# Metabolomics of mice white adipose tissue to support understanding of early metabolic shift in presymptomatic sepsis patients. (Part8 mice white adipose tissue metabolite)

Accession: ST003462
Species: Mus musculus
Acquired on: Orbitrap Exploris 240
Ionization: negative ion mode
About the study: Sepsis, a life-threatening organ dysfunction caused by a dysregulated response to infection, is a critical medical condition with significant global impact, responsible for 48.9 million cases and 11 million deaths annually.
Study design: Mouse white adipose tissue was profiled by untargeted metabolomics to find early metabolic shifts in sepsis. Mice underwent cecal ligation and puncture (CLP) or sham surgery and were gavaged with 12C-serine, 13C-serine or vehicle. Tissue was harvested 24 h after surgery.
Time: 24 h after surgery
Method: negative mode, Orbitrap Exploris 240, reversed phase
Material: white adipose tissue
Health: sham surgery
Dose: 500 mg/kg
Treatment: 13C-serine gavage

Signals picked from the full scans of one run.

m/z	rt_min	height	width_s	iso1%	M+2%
230.115	1.78	2.0e5	3	-	-
344.866	1.78	6.1e4	21	-	-
265.851	1.78	5.1e4	11	-	-
180.900	1.80	1.4e5	26	-	-
465.787	1.80	7.8e4	11	-	-
102.949	1.81	2.7e5	17	-	-
136.863	1.81	1.8e5	20	-	-
136.910	1.81	1.2e5	9	-	-
172.868	1.81	1.1e5	8	-	-
180.973	1.81	9.8e4	28	-	-
170.871	1.82	1.3e5	10	-	-
306.016	1.82	6.5e4	4	28	-
217.004	1.83	3.4e5	3	-	-
160.842	1.83	3.3e5	8	4	109
262.003	1.83	2.9e5	3	9	7
288.078	1.83	2.6e5	3	-	-
270.010	1.83	2.5e5	3	-	-
419.933	1.83	2.3e5	3	22	-
250.965	1.83	2.0e5	3	-	-
400.055	1.83	1.9e5	3	-	-
173.009	1.83	1.8e5	4	-	-
251.973	1.83	1.8e5	3	-	-
126.881	1.83	1.7e5	8	-	-
446.061	1.83	1.6e5	3	-	-
328.982	1.83	1.5e5	3	-	-
164.836	1.83	1.2e5	17	-	-
407.016	1.83	1.2e5	3	-	-
128.878	1.83	1.0e5	8	-	-
319.028	1.83	9.6e4	5	-	-
241.945	1.83	9.5e4	3	-	-
582.866	1.83	8.7e4	3	-	-
242.934	1.83	8.0e4	5	-	-
307.000	1.83	7.6e4	3	-	-
252.962	1.83	7.5e4	3	-	-
349.868	1.83	7.3e4	14	-	-
241.012	1.83	7.2e4	3	-	-
287.002	1.83	7.1e4	4	-	-
242.015	1.83	7.0e4	3	-	-
154.947	1.83	6.9e4	54	-	-
373.927	1.83	6.5e4	3	-	-
389.005	1.83	5.8e4	3	-	-
653.939	1.83	5.6e4	3	-	-
258.999	1.83	5.6e4	3	-	-
407.932	1.83	5.5e4	3	-	-
111.009	1.83	5.3e4	4	-	-
378.929	1.83	5.2e4	3	-	-
232.041	1.83	5.2e4	3	-	-
243.941	1.83	5.1e4	3	-	-
348.859	1.84	1.7e5	28	-	-
240.937	1.84	1.2e5	4	-	-
143.935	1.84	1.0e5	22	-	-
187.861	1.84	7.4e4	8	-	-
374.987	1.84	6.2e4	3	-	-
162.893	1.84	6.1e4	26	-	-
318.953	1.84	5.4e4	4	-	-
276.913	1.84	5.2e4	3	-	-
134.988	1.85	9.4e4	28	-	-
228.846	1.86	5.4e4	4	-	-
422.954	1.89	1.5e5	4	-	-
421.945	1.89	7.9e4	3	-	-
381.091	1.90	6.5e4	3	-	-
304.869	1.91	1.6e5	28	-	-
348.026	1.91	8.1e4	3	-	-
274.859	1.91	6.5e4	28	-	-
173.093	1.91	5.2e4	3	-	-
272.173	1.92	1.7e5	3	-	-
304.984	1.93	5.5e4	3	-	-
258.978	1.93	5.5e4	3	-	-
128.035	1.93	5.4e4	3	-	-
272.958	1.93	5.4e4	3	-	-
238.858	1.93	5.3e4	8	-	-
102.934	1.95	6.4e4	9	-	-
185.845	1.95	5.7e4	8	-	-
168.836	1.95	5.5e4	10	-	-
155.874	1.96	2.3e5	21	-	-
157.872	1.96	1.6e5	20	-	-
256.955	1.96	1.0e5	20	-	-
170.833	1.96	7.7e4	10	-	-
183.848	1.96	7.6e4	17	-	-
265.851	1.96	6.4e4	10	-	-
189.858	1.96	5.1e4	7	-	-
327.966	1.97	2.8e5	4	11	29
219.845	1.97	2.5e5	10	-	-
337.995	1.97	1.5e5	4	11	-
255.822	1.97	1.1e5	10	-	-
257.819	1.97	1.0e5	11	-	-
353.913	1.97	6.3e4	4	-	-
321.930	1.97	5.4e4	3	-	-
355.910	1.97	5.3e4	4	-	-
221.842	1.98	1.6e5	10	-	-
195.811	1.98	1.2e5	10	-	-
199.805	1.98	6.1e4	10	-	-
230.843	1.98	5.1e4	9	-	-
239.903	1.99	1.2e5	26	-	-
326.830	1.99	6.1e4	10	-	-
494.790	1.99	5.2e4	26	-	-
229.874	2.00	2.1e5	11	-	-
511.793	2.00	9.8e4	14	24	-
231.871	2.00	7.6e4	11	-	-
257.914	2.00	6.5e4	27	-	-
161.850	2.02	2.2e5	9	-	-
163.847	2.02	2.0e5	9	-	-
197.808	2.02	1.3e5	10	-	-
228.846	2.02	6.0e4	10	-	-
293.885	2.02	6.0e4	11	-	-
197.902	2.03	4.0e5	10	-	-
116.928	2.03	2.0e5	11	-	-
187.874	2.03	1.7e5	7	-	-
219.863	2.03	1.5e5	10	-	-
163.941	2.03	1.4e5	27	-	-
129.867	2.03	1.3e5	9	-	-
153.913	2.03	1.3e5	10	-	-
307.856	2.03	1.1e5	14	-	-
189.870	2.03	1.1e5	9	-	-
238.875	2.03	9.3e4	10	-	-
213.873	2.03	8.8e4	9	-	-
133.907	2.03	8.2e4	14	-	-
143.884	2.03	7.4e4	9	-	-
123.878	2.03	7.4e4	10	-	-
165.844	2.03	7.1e4	9	-	-
265.890	2.03	6.1e4	7	-	-
338.859	2.03	5.7e4	14	-	-
248.904	2.03	5.4e4	14	-	-
145.881	2.03	5.3e4	7	-	-
252.916	2.03	5.1e4	10	-	-
275.919	2.03	5.1e4	11	-	-
336.859	2.04	1.6e5	11	-	-
199.899	2.04	1.5e5	10	-	-
179.936	2.04	9.4e4	27	-	-
102.934	2.04	7.1e4	14	-	-
91.912	2.04	6.7e4	11	-	-
148.879	2.04	6.0e4	11	-	-
303.913	2.04	5.2e4	14	-	-
100.934	2.05	2.3e5	7	-	-
379.877	2.07	8.2e4	2	-	-
244.968	2.08	2.6e5	2	-	-
155.952	2.08	1.9e5	2	-	-
241.974	2.08	1.3e5	2	-	-
199.978	2.08	1.1e5	2	-	-
201.957	2.08	8.3e4	4	-	-
174.041	2.08	7.8e4	4	-	-
99.926	2.08	7.4e4	3	-	-
227.937	2.09	2.7e5	4	13	-
229.952	2.09	2.3e5	5	-	-
229.972	2.09	1.9e5	5	-	-
420.916	2.09	1.3e5	5	33	-
183.947	2.09	1.1e5	4	-	-
227.973	2.09	1.0e5	3	-	-
201.038	2.09	7.8e4	3	-	-
267.944	2.09	6.8e4	6	-	-
143.952	2.09	5.3e4	7	-	-
188.949	2.10	3.1e5	5	-	-
268.978	2.10	2.7e5	5	11	7
313.004	2.10	2.5e5	3	16	-
187.978	2.10	2.2e5	5	11	-
144.959	2.10	1.9e5	5	-	-
346.880	2.10	1.9e5	6	18	-
203.014	2.10	1.7e5	5	7	-
376.926	2.10	1.2e5	3	-	-
185.963	2.10	1.2e5	4	-	-
221.012	2.10	1.0e5	3	-	-
234.976	2.10	9.5e4	4	-	-
464.943	2.10	9.1e4	3	32	-
392.885	2.10	8.7e4	6	20	-
87.009	2.10	8.4e4	5	-	-
242.979	2.10	8.2e4	3	-	-
71.014	2.10	7.6e4	4	-	-
189.957	2.10	6.1e4	10	-	-
240.984	2.10	6.1e4	4	-	-
196.957	2.10	5.3e4	7	-	-
535.829	2.10	5.1e4	6	42	-
332.900	2.11	1.6e5	5	15	25
375.918	2.11	9.2e4	5	-	-
322.871	2.11	6.1e4	5	-	-
482.102	2.12	1.4e5	3	17	12
377.898	2.12	1.2e5	6	13	-
188.921	2.12	8.1e4	6	-	-
115.021	2.12	6.5e4	7	-	-
216.894	2.12	6.3e4	5	-	-
262.087	2.12	6.1e4	3	-	-
260.909	2.14	1.0e5	6	-	-
214.897	2.14	9.8e4	5	-	-
334.880	2.14	8.3e4	9	-	-
256.911	2.14	7.9e4	8	-	-
367.869	2.14	6.4e4	6	-	-
261.910	2.14	6.4e4	7	-	-
262.909	2.15	1.4e5	6	-	-
259.910	2.15	9.5e4	6	-	-
339.838	2.15	7.3e4	10	-	-
264.912	2.15	5.7e4	8	-	-
258.909	2.15	5.2e4	8	-	-
135.902	2.16	3.9e5	3	-	-
213.889	2.16	3.0e5	11	-	-
215.886	2.16	2.3e5	10	-	-
223.918	2.16	1.7e5	10	-	-
233.947	2.16	1.4e5	10	-	-
179.928	2.16	7.7e4	11	-	-
169.899	2.16	7.7e4	11	-	-
225.915	2.16	6.5e4	10	-	-
171.896	2.16	5.1e4	10	-	-
